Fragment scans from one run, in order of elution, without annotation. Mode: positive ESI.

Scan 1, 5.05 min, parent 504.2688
173.131 11
211.063 9
321.087 10
354.277 9
365.244 9
442.267 12
454.240 11
460.267 9
468.302 10
486.250 20
487.246 11
488.303 13
502.259 10
504.265 100

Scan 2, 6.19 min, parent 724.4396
229.088 14
239.111 13
239.296 15
276.836 11
397.820 11
416.092 11
437.195 100
438.192 36
439.203 23
453.156 22
483.120 12
573.267 11
590.103 13
619.257 11

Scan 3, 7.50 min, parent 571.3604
102.091 6
122.069 6
149.024 100
205.087 40
232.952 6
279.158 25
291.230 8
293.078 6
293.208 23
294.208 8
301.140 51
302.143 16
303.142 8
405.252 6

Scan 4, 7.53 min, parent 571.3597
125.068 9
149.024 100
181.120 10
205.086 32
257.150 9
279.161 23
291.233 16
293.174 13
293.210 21
295.144 9
301.141 93
332.231 9
334.231 10
391.368 9

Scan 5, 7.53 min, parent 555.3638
89.063 16
135.093 13
140.064 14
275.155 14
275.209 13
277.217 100
277.276 13
278.220 25
279.191 28
281.246 13
301.139 72
302.143 23
374.961 14
511.271 13

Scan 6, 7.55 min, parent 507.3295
107.087 14
129.052 13
207.136 14
212.138 14
223.063 17
233.125 13
283.182 15
293.116 15
301.138 14
389.059 13
389.236 13
391.317 14
437.339 14
507.331 100

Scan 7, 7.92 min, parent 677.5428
117.072 12
163.124 12
184.029 12
209.115 20
222.105 12
304.265 36
305.262 17
322.221 12
349.240 13
350.265 100
351.269 28
365.240 13
377.262 21
381.249 13

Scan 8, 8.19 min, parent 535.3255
109.067 12
111.040 13
139.031 13
183.068 15
193.123 13
203.856 15
204.032 14
256.255 14
264.268 81
293.207 23
293.245 15
351.204 13
383.955 17
535.322 100

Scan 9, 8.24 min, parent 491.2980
126.077 14
158.979 16
202.038 11
205.127 13
281.192 13
301.095 14
372.156 13
380.330 12
397.967 12
413.325 19
414.326 18
457.329 13
489.423 25
491.298 100

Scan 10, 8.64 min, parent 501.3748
106.902 10
205.053 12
250.119 11
270.274 9
289.252 11
301.175 10
319.277 12
323.210 9
359.221 10
387.285 12
393.112 11
469.300 10
499.367 13
501.377 100

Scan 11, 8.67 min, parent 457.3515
102.079 11
110.112 12
123.117 10
125.074 10
125.092 11
205.155 10
213.109 12
238.230 12
263.158 11
319.213 12
389.353 13
393.447 11
398.278 11
457.350 100

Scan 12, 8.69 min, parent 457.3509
107.087 13
120.057 12
140.113 12
147.121 12
166.995 15
184.892 23
208.971 14
215.107 15
231.099 16
296.221 14
297.063 14
373.211 14
394.193 14
457.349 100

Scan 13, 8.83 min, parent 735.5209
116.113 10
118.047 10
125.001 13
134.106 12
184.073 47
239.243 16
240.237 11
260.168 11
310.143 12
363.282 13
377.296 13
591.531 33
592.539 18
735.518 100

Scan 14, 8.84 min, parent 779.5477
97.100 15
239.096 14
275.128 13
293.166 13
312.114 13
375.287 19
377.308 17
395.132 13
406.774 13
422.330 14
438.312 15
560.499 20
723.478 13
779.545 100

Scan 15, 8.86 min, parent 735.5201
125.006 11
175.053 10
184.074 35
237.234 13
240.234 13
285.082 10
375.289 12
391.017 12
402.300 17
530.426 14
591.533 25
592.534 36
593.534 16
735.521 100

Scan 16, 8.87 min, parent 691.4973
172.115 6
237.142 7
253.115 6
272.947 9
337.206 7
337.234 6
343.226 8
351.200 10
363.280 7
375.286 6
421.379 7
495.094 6
552.508 7
691.495 100

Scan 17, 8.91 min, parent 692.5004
85.108 16
170.975 15
184.077 19
256.268 15
313.175 18
322.238 13
331.134 15
363.250 16
365.267 16
376.282 14
376.328 15
560.507 14
675.057 17
692.498 100

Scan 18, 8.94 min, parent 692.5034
126.054 40
178.117 38
205.067 41
217.115 41
224.014 45
312.831 42
313.207 38
321.240 40
331.203 38
356.919 42
383.282 38
391.203 39
434.351 38
692.499 100

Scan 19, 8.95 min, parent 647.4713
99.045 8
146.120 11
151.097 8
264.275 8
264.958 7
321.238 10
333.284 12
349.144 8
371.260 13
376.329 8
515.148 9
564.889 9
645.106 9
647.470 100

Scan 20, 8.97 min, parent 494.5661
120.987 8
121.103 8
123.084 8
147.116 11
185.082 10
226.101 9
242.279 8
271.340 11
291.220 8
298.202 8
305.280 8
307.113 8
447.361 8
494.567 100

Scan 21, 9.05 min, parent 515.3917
107.048 9
132.987 9
199.001 9
209.112 9
217.094 9
222.178 9
225.074 9
225.145 11
250.172 11
275.966 10
300.305 9
301.135 12
379.249 10
515.389 100

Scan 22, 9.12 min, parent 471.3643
95.965 12
107.054 11
111.048 14
116.052 13
177.163 11
205.201 13
233.234 14
336.301 11
337.180 11
373.165 11
381.315 13
468.542 11
469.278 12
471.364 100

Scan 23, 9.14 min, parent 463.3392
89.056 67
91.076 76
108.087 68
156.065 70
161.094 100
207.122 62
217.077 67
275.050 61
302.262 62
346.164 74
358.242 59
388.130 60
461.324 65
461.361 67

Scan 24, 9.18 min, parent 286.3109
115.965 15
124.087 15
128.062 14
142.002 15
146.061 32
147.065 22
157.068 18
174.057 21
175.065 100
176.074 17
186.055 40
187.061 29
189.168 17
216.105 19

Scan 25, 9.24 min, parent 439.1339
101.075 91
132.104 87
149.076 95
157.901 88
172.125 82
175.143 91
177.058 79
184.002 83
191.186 83
259.156 100
273.171 92
283.065 89
297.169 85
437.283 87

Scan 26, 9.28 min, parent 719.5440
98.980 11
99.120 14
116.077 11
184.074 100
221.140 12
319.252 12
335.255 12
359.225 11
392.202 11
507.472 12
577.521 39
578.522 45
579.523 18
580.536 16

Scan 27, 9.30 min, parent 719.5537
86.094 8
104.104 8
109.057 8
124.014 8
179.148 8
184.074 100
185.077 9
238.227 9
245.003 8
360.345 8
577.518 35
578.532 9
579.537 14
708.297 8

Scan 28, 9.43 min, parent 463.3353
79.054 75
97.073 54
161.129 100
163.101 64
167.054 63
242.283 58
255.127 56
257.092 58
268.303 56
270.320 64
333.260 67
361.145 75
418.344 79
420.136 55

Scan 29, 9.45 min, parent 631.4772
89.106 19
150.067 17
244.238 20
309.159 19
321.239 35
329.306 18
336.213 18
349.288 18
361.272 18
377.215 18
431.303 17
455.163 17
572.781 19
631.478 100

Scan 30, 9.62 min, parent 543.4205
167.178 15
201.048 13
242.059 12
248.108 16
254.280 15
319.263 15
323.228 13
336.316 12
389.397 12
499.405 19
501.351 12
505.034 13
541.419 13
543.421 100

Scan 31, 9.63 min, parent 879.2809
165.164 3
172.115 8
173.124 3
263.213 3
286.073 3
461.346 3
466.819 3
471.107 100
472.108 21
473.105 42
473.177 3
474.109 8
475.098 4
504.199 3

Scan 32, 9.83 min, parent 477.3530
95.087 25
136.047 26
149.100 22
193.159 22
195.100 25
228.234 30
241.160 26
331.199 21
411.309 23
419.223 22
433.254 26
475.278 24
475.371 100
477.358 69

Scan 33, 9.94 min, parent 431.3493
46.048 15
109.102 14
124.083 14
151.124 13
174.134 15
180.976 13
203.139 14
210.990 24
371.316 14
373.146 16
397.130 14
429.317 24
429.332 21
431.348 100

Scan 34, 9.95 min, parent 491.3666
110.009 63
116.969 54
135.121 51
191.175 50
198.102 54
270.324 51
271.311 60
291.148 62
315.335 61
323.222 51
447.297 52
489.353 92
489.388 53
491.371 100

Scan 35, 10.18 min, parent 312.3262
106.068 14
146.060 14
169.082 15
175.111 13
179.097 13
186.057 35
188.071 22
200.073 18
211.149 12
213.102 13
221.187 13
227.121 13
268.265 14
312.330 100

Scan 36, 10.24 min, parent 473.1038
116.054 23
152.086 16
159.059 20
172.115 100
173.119 26
215.145 17
233.222 19
286.042 16
403.241 19
429.361 22
471.100 50
471.330 25
471.372 23
473.105 55

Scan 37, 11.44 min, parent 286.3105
65.059 12
109.078 11
124.090 11
130.068 13
146.061 40
165.113 14
174.121 11
175.064 100
176.068 15
186.057 65
186.087 22
188.074 23
255.172 12
284.332 15

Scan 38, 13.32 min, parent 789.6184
98.986 7
126.057 11
158.964 7
184.073 100
185.073 8
185.100 7
296.874 10
377.926 8
390.850 8
398.911 8
407.055 13
442.756 7
604.570 9
787.554 8

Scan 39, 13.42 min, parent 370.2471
84.048 11
124.087 100
131.979 9
189.112 15
190.942 9
215.055 9
231.132 10
247.167 16
268.262 34
270.905 10
273.815 10
305.874 9
321.864 9
335.872 11

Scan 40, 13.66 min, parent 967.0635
177.132 14
185.956 15
224.937 16
234.882 15
263.026 17
266.915 18
317.982 14
762.213 23
792.953 17
807.087 20
840.910 17
903.030 15
922.008 100
923.010 26

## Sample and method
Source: Pseudomonas aeruginosa
MS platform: maXis
Treatment: no bicarbonate (control)
Strain: PAO1
Project: Bicarbonate and Pseudomonas 3D
Keywords: 3D Microbial culture
